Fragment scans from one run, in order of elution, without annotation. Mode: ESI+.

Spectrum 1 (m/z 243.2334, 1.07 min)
- WEAK (below 5%): 225.262
- MEDIUM (5-30%): 121.105 159.134 174.058 183.044 215.026
- STRONG (above 30% of base peak): 243.234

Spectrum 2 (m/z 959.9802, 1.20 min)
- STRONG (above 30% of base peak): 283.975 450.209 551.055 565.950 602.911 679.457 703.926 890.890 902.892 958.011

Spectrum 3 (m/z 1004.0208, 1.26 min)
- MEDIUM (5-30%): 216.788 498.119 676.649 743.890 745.343 751.099 765.499 789.984 944.997
- STRONG (above 30% of base peak): 944.006

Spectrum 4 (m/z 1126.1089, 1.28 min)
- WEAK (below 5%): 207.093
- MEDIUM (5-30%): 189.080 206.099 922.007
- STRONG (above 30% of base peak): 188.070 205.098

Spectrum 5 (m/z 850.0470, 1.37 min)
- MEDIUM (5-30%): 212.919 232.923 411.949 441.986 543.950 563.959 675.982 809.005
- STRONG (above 30% of base peak): 808.002 850.042

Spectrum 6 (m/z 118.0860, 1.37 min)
- MEDIUM (5-30%): 117.056 118.066
- STRONG (above 30% of base peak): 118.085

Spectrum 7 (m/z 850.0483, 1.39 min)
- WEAK (below 5%): 175.993 236.953 441.986 696.019
- MEDIUM (5-30%): 288.004 299.926 675.990 809.010
- STRONG (above 30% of base peak): 807.995 850.046

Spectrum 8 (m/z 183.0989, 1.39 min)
- MEDIUM (5-30%): 95.085 96.973 113.968 155.075 165.090 167.106 179.977
- STRONG (above 30% of base peak): 97.970 159.969 183.102

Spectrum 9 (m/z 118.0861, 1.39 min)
- STRONG (above 30% of base peak): 118.066 118.087

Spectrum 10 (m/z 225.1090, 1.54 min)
- MEDIUM (5-30%): 179.998
- STRONG (above 30% of base peak): 93.067 95.091 124.030 128.107 141.958 179.975 191.178

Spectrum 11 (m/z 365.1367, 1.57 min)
- WEAK (below 5%): 323.841 347.196
- MEDIUM (5-30%): 279.101 283.135 301.139 303.147 342.168 363.161 363.191
- STRONG (above 30% of base peak): 365.140

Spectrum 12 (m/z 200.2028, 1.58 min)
- WEAK (below 5%): 156.064
- MEDIUM (5-30%): 91.054 176.977 181.083
- STRONG (above 30% of base peak): 131.110 200.202

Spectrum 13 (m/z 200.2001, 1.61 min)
- STRONG (above 30% of base peak): 123.080 139.042 181.095

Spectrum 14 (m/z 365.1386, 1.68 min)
- MEDIUM (5-30%): 315.120
- STRONG (above 30% of base peak): 122.091 211.203 279.124 302.157 315.191 322.059 323.196 340.178 363.219

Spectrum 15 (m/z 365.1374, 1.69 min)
- STRONG (above 30% of base peak): 204.016 234.005 293.076 299.147 306.245 321.121 335.089

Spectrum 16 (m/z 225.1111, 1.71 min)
- MEDIUM (5-30%): 164.930
- STRONG (above 30% of base peak): 97.103 105.067 120.056 179.142

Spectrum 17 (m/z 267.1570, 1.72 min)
- STRONG (above 30% of base peak): 85.100 99.080 109.111 121.101 171.135 212.130 231.130 232.147 237.243 267.155

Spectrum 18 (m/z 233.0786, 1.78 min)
- MEDIUM (5-30%): 82.077 123.099 210.970 214.163 216.801 216.970 217.148
- STRONG (above 30% of base peak): 233.081

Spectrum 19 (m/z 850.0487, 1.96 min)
- WEAK (below 5%): 248.918
- MEDIUM (5-30%): 223.093 317.945 319.936 543.968 675.978 676.976 808.994 809.996
- STRONG (above 30% of base peak): 808.004

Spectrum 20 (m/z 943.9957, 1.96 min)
- MEDIUM (5-30%): 283.162 321.245 322.995 412.462 590.515 622.254 736.025 852.107 902.001
- STRONG (above 30% of base peak): 943.989

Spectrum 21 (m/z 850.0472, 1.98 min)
- MEDIUM (5-30%): 299.928 315.952 319.942 543.956 544.970 563.977 675.977 677.000
- STRONG (above 30% of base peak): 808.000 809.009

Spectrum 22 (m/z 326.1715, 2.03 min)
- MEDIUM (5-30%): 111.075 165.125 183.114 253.155 254.162 263.246 265.191 281.170
- STRONG (above 30% of base peak): 280.164 326.168

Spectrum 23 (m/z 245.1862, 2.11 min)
- MEDIUM (5-30%): 99.044 124.036 151.106 199.189 201.060 209.110 219.133
- STRONG (above 30% of base peak): 83.049 225.135 245.188

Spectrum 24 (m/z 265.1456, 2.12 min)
- MEDIUM (5-30%): 95.048 121.083 144.990 180.097 192.083 219.147 221.151 247.202 249.112
- STRONG (above 30% of base peak): 265.149

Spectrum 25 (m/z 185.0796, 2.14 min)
- WEAK (below 5%): 125.016
- MEDIUM (5-30%): 143.110 163.114 167.105 171.054
- STRONG (above 30% of base peak): 185.084

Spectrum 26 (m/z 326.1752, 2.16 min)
- MEDIUM (5-30%): 92.028 165.057 183.105 209.094 227.096 238.158 268.126
- STRONG (above 30% of base peak): 265.135 280.167 326.171

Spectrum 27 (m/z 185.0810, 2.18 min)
- STRONG (above 30% of base peak): 98.966 99.083 151.112 153.046 169.052 169.084 170.051

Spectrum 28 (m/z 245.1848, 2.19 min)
- MEDIUM (5-30%): 124.088 132.108 170.084 198.127 227.177 228.133 229.104 229.140
- STRONG (above 30% of base peak): 86.097 245.188

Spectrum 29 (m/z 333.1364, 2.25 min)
- MEDIUM (5-30%): 151.099 183.081 210.112 267.112
- STRONG (above 30% of base peak): 137.061 149.059 167.072 188.070 201.119 205.102

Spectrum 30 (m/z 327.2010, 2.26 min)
- STRONG (above 30% of base peak): 95.088 133.088 135.121 173.060 176.067 239.134 251.076 267.069 305.181 325.153

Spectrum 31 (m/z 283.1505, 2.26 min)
- MEDIUM (5-30%): 97.066 113.096 188.053 196.100 202.109 203.138 243.229 244.235 281.164
- STRONG (above 30% of base peak): 283.147

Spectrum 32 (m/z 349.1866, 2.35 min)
- MEDIUM (5-30%): 167.064 274.249
- STRONG (above 30% of base peak): 139.048 229.007 276.116 323.176 325.078 327.151 343.128 347.323

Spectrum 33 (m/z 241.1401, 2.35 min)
- MEDIUM (5-30%): 94.061 120.132 143.103 153.086 163.140 205.128 207.136 219.054
- STRONG (above 30% of base peak): 224.207 241.141

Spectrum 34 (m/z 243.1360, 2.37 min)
- MEDIUM (5-30%): 84.042 117.089 127.148 177.163 207.138 225.154
- STRONG (above 30% of base peak): 86.098 132.104 197.128 243.136

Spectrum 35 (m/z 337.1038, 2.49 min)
- WEAK (below 5%): 199.118 204.104 277.216 286.116 319.142
- MEDIUM (5-30%): 113.071 143.118 277.037 335.152
- STRONG (above 30% of base peak): 337.102

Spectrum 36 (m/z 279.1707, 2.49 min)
- STRONG (above 30% of base peak): 86.094 105.069 120.083 129.068 167.031 167.070 203.059 232.134 233.064 277.126

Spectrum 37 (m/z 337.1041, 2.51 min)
- WEAK (below 5%): 111.114 166.084 171.114 189.098 243.131 285.232 292.178 318.153
- MEDIUM (5-30%): 136.079
- STRONG (above 30% of base peak): 337.105

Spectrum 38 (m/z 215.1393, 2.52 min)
- MEDIUM (5-30%): 125.992 127.073 154.122 172.136 173.061 180.106 190.970 197.130 198.115
- STRONG (above 30% of base peak): 215.141

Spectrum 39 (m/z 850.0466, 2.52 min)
- WEAK (below 5%): 583.970
- MEDIUM (5-30%): 237.942 319.928 570.303 605.215 655.985 675.971 809.017
- STRONG (above 30% of base peak): 808.000 850.055

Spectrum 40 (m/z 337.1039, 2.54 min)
- WEAK (below 5%): 165.093 241.140 311.188 331.010
- MEDIUM (5-30%): 109.103 129.101 241.082 335.143 335.215
- STRONG (above 30% of base peak): 337.103

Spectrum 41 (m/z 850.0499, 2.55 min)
- MEDIUM (5-30%): 329.991 347.984 431.967 451.964 563.959 565.205 675.976 809.001
- STRONG (above 30% of base peak): 807.998 850.046

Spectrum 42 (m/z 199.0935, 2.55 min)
- MEDIUM (5-30%): 105.925 164.147 176.975 177.980 182.970 183.105
- STRONG (above 30% of base peak): 121.102 181.089 199.096

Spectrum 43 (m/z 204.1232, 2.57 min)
- MEDIUM (5-30%): 132.102 146.061 148.073 175.110 186.108 187.112
- STRONG (above 30% of base peak): 158.119 159.125

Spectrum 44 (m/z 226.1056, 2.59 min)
- MEDIUM (5-30%): 105.033 113.020 127.072 167.075 173.140 191.180 204.973 208.140 209.148
- STRONG (above 30% of base peak): 226.103

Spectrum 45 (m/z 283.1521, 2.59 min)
- MEDIUM (5-30%): 97.099 112.123 115.085 122.104 223.208 265.106 265.144 265.252 281.146
- STRONG (above 30% of base peak): 283.151

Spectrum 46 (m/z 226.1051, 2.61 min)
- MEDIUM (5-30%): 85.100 97.065 139.120 153.087 172.122 184.970 207.141 209.191
- STRONG (above 30% of base peak): 208.140 226.103

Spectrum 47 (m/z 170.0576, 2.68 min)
- MEDIUM (5-30%): 84.019 97.096 101.108 127.972
- STRONG (above 30% of base peak): 93.038 130.005 151.955 155.030 170.060

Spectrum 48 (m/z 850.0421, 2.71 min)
- MEDIUM (5-30%): 299.928 543.964 563.974 605.220 606.227 676.009 695.982 809.008
- STRONG (above 30% of base peak): 808.003 850.044

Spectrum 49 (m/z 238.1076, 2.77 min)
- MEDIUM (5-30%): 98.068 191.079 193.103 203.173 219.101
- STRONG (above 30% of base peak): 120.080 166.084 189.090 192.101 238.104

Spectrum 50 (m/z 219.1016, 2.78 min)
- WEAK (below 5%): 191.097
- MEDIUM (5-30%): 110.074 114.064 164.066 174.037 174.094 189.094 201.107 201.149
- STRONG (above 30% of base peak): 219.103

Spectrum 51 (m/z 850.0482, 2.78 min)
- WEAK (below 5%): 248.907 276.975 360.926
- MEDIUM (5-30%): 245.947 319.934 563.966 675.989 809.007
- STRONG (above 30% of base peak): 808.004 850.043

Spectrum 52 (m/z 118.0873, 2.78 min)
- MEDIUM (5-30%): 99.946
- STRONG (above 30% of base peak): 118.088

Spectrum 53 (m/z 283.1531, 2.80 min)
- MEDIUM (5-30%): 93.068 95.050 123.038 193.089 261.239 265.136 265.246 281.152
- STRONG (above 30% of base peak): 181.052 283.157

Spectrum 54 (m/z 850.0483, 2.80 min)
- MEDIUM (5-30%): 151.032 325.914 459.943 543.973 655.949 696.986 808.991
- STRONG (above 30% of base peak): 675.979 807.996 850.044

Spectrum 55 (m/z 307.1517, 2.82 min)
- MEDIUM (5-30%): 120.082 160.104 184.073 245.134 285.006 289.144 291.161 303.200 305.136
- STRONG (above 30% of base peak): 307.147

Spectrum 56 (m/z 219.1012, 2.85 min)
- MEDIUM (5-30%): 105.034 109.104 169.063 173.115 200.130
- STRONG (above 30% of base peak): 153.019 189.090 201.120 217.104 219.104

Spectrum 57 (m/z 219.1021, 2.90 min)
- MEDIUM (5-30%): 95.046 159.080 169.066 174.063 174.081 177.088 186.069 189.094 191.109
- STRONG (above 30% of base peak): 219.099

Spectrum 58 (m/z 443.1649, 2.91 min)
- STRONG (above 30% of base peak): 102.057 123.038 160.082 168.084 181.049 289.120 293.146 373.248 423.136 441.193

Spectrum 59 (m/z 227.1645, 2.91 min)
- STRONG (above 30% of base peak): 95.088 107.081 109.097 127.110 167.072 167.184 191.141 209.156 210.147 227.168

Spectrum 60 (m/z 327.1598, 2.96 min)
- MEDIUM (5-30%): 137.062 147.117 151.073 163.075 173.090 186.028 267.149 295.129
- STRONG (above 30% of base peak): 325.209 327.163

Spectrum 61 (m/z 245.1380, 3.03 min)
- MEDIUM (5-30%): 183.102 229.111 229.177
- STRONG (above 30% of base peak): 83.087 104.068 171.101 189.117 198.185 227.126 228.151

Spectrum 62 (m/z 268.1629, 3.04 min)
- STRONG (above 30% of base peak): 95.090 99.079 135.120 157.105 183.107 189.121 207.150 222.118 252.137 252.169

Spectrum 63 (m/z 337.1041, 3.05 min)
- STRONG (above 30% of base peak): 105.077 146.090 248.110 254.147 275.122 281.171 301.168 307.124 317.114 331.245

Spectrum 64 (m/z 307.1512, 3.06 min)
- MEDIUM (5-30%): 109.100 149.102 155.101 243.209 249.137 273.098 287.269 291.099 305.139
- STRONG (above 30% of base peak): 307.154

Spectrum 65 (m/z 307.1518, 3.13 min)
- WEAK (below 5%): 201.087 243.177 244.020 305.189
- MEDIUM (5-30%): 86.096 97.062 165.095 245.154 305.220
- STRONG (above 30% of base peak): 307.153

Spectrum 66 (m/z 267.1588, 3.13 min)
- MEDIUM (5-30%): 110.066 125.095 231.136 245.101 250.113
- STRONG (above 30% of base peak): 185.119 209.117 249.107 263.088 267.155

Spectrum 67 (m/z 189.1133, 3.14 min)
- MEDIUM (5-30%): 142.090
- STRONG (above 30% of base peak): 99.045 125.099 131.085 143.112 149.957

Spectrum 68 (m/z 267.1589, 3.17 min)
- MEDIUM (5-30%): 84.960 99.044 116.985 210.119 215.145 265.009
- STRONG (above 30% of base peak): 207.142 209.116 249.122 249.146

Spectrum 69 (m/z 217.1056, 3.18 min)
- MEDIUM (5-30%): 105.036 129.107 174.145 177.025 183.104 191.072
- STRONG (above 30% of base peak): 217.105

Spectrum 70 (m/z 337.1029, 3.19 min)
- MEDIUM (5-30%): 156.075 159.117 193.048 197.133 209.159 231.093 261.113 301.175 335.180
- STRONG (above 30% of base peak): 337.105

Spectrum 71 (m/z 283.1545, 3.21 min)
- STRONG (above 30% of base peak): 95.085 177.161 178.173 241.218 243.237 261.048 263.240 265.099 265.258 281.148

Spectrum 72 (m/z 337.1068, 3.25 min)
- MEDIUM (5-30%): 127.078 147.116 163.084 192.101 246.111 296.046 303.164 335.147
- STRONG (above 30% of base peak): 335.182 337.107

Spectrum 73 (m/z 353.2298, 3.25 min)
- WEAK (below 5%): 192.067 289.181 333.227 335.215 336.221
- MEDIUM (5-30%): 161.098 335.190 351.175 351.218
- STRONG (above 30% of base peak): 353.228

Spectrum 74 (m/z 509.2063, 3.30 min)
- MEDIUM (5-30%): 165.069 179.073 182.050 199.059 281.102 297.132 316.005 325.096 343.101
- STRONG (above 30% of base peak): 181.052

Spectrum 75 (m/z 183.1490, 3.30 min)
- MEDIUM (5-30%): 97.964 141.961 153.046 156.141 157.140 159.967 167.031 173.065 177.977
- STRONG (above 30% of base peak): 183.146

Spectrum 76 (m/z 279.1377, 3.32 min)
- STRONG (above 30% of base peak): 155.091 158.106 169.074 191.085 205.094 211.068 216.112 219.212 225.093 261.217

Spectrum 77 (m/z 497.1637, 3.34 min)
- MEDIUM (5-30%): 97.027 120.083 200.061 295.080 312.161 331.088
- STRONG (above 30% of base peak): 151.039 169.050 185.082 313.096

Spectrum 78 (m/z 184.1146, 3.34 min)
- MEDIUM (5-30%): 117.976 123.083 123.115 155.106 157.139 159.967 161.094 161.945 167.110
- STRONG (above 30% of base peak): 184.116

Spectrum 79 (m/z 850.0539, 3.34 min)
- MEDIUM (5-30%): 248.918 299.938 319.929 409.946 523.961 543.963 675.997 808.991 850.048
- STRONG (above 30% of base peak): 808.003

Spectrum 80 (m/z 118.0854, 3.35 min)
- MEDIUM (5-30%): 118.123
- STRONG (above 30% of base peak): 118.085

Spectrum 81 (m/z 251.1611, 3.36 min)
- WEAK (below 5%): 175.112 233.186
- MEDIUM (5-30%): 139.037 163.109 173.130 194.114 199.105 209.125
- STRONG (above 30% of base peak): 251.163

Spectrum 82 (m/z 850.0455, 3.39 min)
- MEDIUM (5-30%): 359.947 391.932 431.936 543.951 563.962 675.977 808.997 810.027
- STRONG (above 30% of base peak): 807.999 850.038

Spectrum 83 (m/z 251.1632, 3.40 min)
- STRONG (above 30% of base peak): 169.042 173.108 176.987 177.091 193.125 207.138 209.078 217.084 233.112 251.161

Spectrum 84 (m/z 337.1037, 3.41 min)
- MEDIUM (5-30%): 201.165 225.087 256.084 259.191 261.149 285.115 308.206 311.193 321.217
- STRONG (above 30% of base peak): 335.187

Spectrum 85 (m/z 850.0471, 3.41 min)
- MEDIUM (5-30%): 340.925 388.980 543.977 655.994 675.973 676.988 808.961 809.021 850.037
- STRONG (above 30% of base peak): 808.002

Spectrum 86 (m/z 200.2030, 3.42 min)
- MEDIUM (5-30%): 174.975
- STRONG (above 30% of base peak): 200.199

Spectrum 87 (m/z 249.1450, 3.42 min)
- MEDIUM (5-30%): 95.085 124.084 160.066 190.116 230.158 243.105
- STRONG (above 30% of base peak): 249.148

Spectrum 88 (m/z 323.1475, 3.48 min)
- MEDIUM (5-30%): 98.105 109.098 128.086 173.135 207.095 218.161 223.098 303.074 304.186
- STRONG (above 30% of base peak): 323.147

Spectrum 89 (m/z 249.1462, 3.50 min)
- MEDIUM (5-30%): 167.105 171.122 225.025
- STRONG (above 30% of base peak): 249.146

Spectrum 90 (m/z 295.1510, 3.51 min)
- MEDIUM (5-30%): 133.099 201.110 215.178 233.230 245.233 265.978 277.117 293.197
- STRONG (above 30% of base peak): 255.249 295.154

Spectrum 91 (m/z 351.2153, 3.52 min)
- WEAK (below 5%): 179.101 191.033 317.204
- MEDIUM (5-30%): 167.065 303.181 319.157 326.143 334.211 349.206
- STRONG (above 30% of base peak): 351.212

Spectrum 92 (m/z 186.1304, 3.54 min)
- MEDIUM (5-30%): 81.067 119.974 143.998 153.059 169.087 181.122
- STRONG (above 30% of base peak): 95.089 127.094 163.116 186.130

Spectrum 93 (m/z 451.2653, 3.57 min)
- MEDIUM (5-30%): 166.089 177.090 201.159 207.139 239.126 367.124 435.272 449.209
- STRONG (above 30% of base peak): 449.247 451.267

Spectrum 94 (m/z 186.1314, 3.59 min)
- MEDIUM (5-30%): 93.027 95.089 111.969 123.079 145.100 155.098 181.946
- STRONG (above 30% of base peak): 163.114 164.113 186.131

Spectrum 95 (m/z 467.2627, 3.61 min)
- MEDIUM (5-30%): 109.101 155.064 171.102 226.104 235.036 247.135 291.150 465.206
- STRONG (above 30% of base peak): 465.237 467.260

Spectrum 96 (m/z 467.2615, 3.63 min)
- MEDIUM (5-30%): 101.005 163.084 225.108 251.122 309.172 317.139 405.246 465.207
- STRONG (above 30% of base peak): 465.242 467.266

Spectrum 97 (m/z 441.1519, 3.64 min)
- MEDIUM (5-30%): 102.060 149.093 187.150 205.122 211.124 216.042 255.118 403.248 439.237
- STRONG (above 30% of base peak): 441.158

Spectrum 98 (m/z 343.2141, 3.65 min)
- MEDIUM (5-30%): 119.058 165.056 177.069 227.118 281.134 325.222
- STRONG (above 30% of base peak): 163.075 177.090 181.047 341.191

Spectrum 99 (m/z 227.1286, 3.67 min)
- MEDIUM (5-30%): 90.972 127.108 135.121 167.072 169.092 181.948 209.118 209.156
- STRONG (above 30% of base peak): 163.111 227.131

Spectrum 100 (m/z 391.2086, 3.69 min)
- MEDIUM (5-30%): 137.088 168.103 247.175 339.207 372.238
- STRONG (above 30% of base peak): 149.029 227.124 270.097 389.253 391.204

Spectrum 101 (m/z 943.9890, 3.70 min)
- MEDIUM (5-30%): 154.061 165.057 176.081 228.142 301.074 301.203 314.072 315.064 567.357
- STRONG (above 30% of base peak): 944.002

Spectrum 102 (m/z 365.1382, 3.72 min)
- MEDIUM (5-30%): 169.077 323.179 332.198 363.217 363.367
- STRONG (above 30% of base peak): 167.071 247.100 305.186 349.186 365.138

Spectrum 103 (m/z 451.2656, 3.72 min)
- STRONG (above 30% of base peak): 110.067 191.107 233.115 254.058 257.077 262.179 263.140 291.124 313.201 449.241

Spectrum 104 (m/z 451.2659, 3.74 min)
- MEDIUM (5-30%): 205.078 230.120 249.150 293.133 324.106 331.215 334.171 433.247
- STRONG (above 30% of base peak): 449.260 451.266

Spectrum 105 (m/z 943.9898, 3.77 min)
- MEDIUM (5-30%): 91.052 172.036 174.086 181.093 219.139 496.007 505.209 591.226 896.307
- STRONG (above 30% of base peak): 943.990

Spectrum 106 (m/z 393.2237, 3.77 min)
- MEDIUM (5-30%): 93.070 137.064 143.102 162.087 183.103 184.075 329.168 391.122
- STRONG (above 30% of base peak): 391.206 393.219

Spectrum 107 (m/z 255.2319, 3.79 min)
- MEDIUM (5-30%): 129.090 167.064 195.183 238.214
- STRONG (above 30% of base peak): 90.047 171.182 210.973 219.214 237.216 255.235

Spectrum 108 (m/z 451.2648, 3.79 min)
- MEDIUM (5-30%): 133.096 213.128 237.087 251.120 251.169 307.157 403.058 429.209
- STRONG (above 30% of base peak): 449.247 451.265

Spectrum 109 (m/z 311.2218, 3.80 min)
- STRONG (above 30% of base peak): 127.111 155.113 169.125 193.167 207.137 211.171 229.151 293.207 295.195 309.168

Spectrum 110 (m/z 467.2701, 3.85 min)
- MEDIUM (5-30%): 181.086 193.127 252.139 293.222 309.164 310.240 349.205 449.243
- STRONG (above 30% of base peak): 465.265 467.276

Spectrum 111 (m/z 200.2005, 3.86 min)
- MEDIUM (5-30%): 113.096 119.046 125.094 155.064 163.147 172.139 173.113
- STRONG (above 30% of base peak): 200.198

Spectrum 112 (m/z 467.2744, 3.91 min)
- STRONG (above 30% of base peak): 139.056 213.158 251.122 265.093 295.142 351.194 360.151 443.035 449.245 465.251

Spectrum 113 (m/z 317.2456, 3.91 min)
- MEDIUM (5-30%): 99.042 101.057 149.066 160.125 199.193 277.093 281.172 299.195 315.159
- STRONG (above 30% of base peak): 198.187

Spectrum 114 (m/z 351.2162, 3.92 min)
- MEDIUM (5-30%): 85.101 121.099 123.081 293.169 328.071 331.241 349.244
- STRONG (above 30% of base peak): 251.130 349.201 351.212

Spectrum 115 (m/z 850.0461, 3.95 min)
- MEDIUM (5-30%): 236.955 246.929 360.935 371.208 429.962 675.978 809.003 809.049
- STRONG (above 30% of base peak): 808.009 850.055

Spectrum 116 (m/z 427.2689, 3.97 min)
- STRONG (above 30% of base peak): 153.059 187.110 192.080 249.109 295.191 345.091 384.252 390.199 395.248 425.245

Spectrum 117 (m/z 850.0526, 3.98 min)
- MEDIUM (5-30%): 236.975 238.967 327.121 451.956 543.949 655.993 676.001 809.001
- STRONG (above 30% of base peak): 808.004 850.041

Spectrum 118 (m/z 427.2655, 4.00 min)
- MEDIUM (5-30%): 99.078 123.078 153.093 157.080 172.138 181.127 247.105 263.117 425.248
- STRONG (above 30% of base peak): 427.265

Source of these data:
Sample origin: Homo sapiens
Mass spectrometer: maXis
Preparation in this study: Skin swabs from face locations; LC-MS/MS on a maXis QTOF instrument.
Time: day 14, 24 hours after use
Treatment: Colgate facial cleanser
Material: facial skin swab
Title: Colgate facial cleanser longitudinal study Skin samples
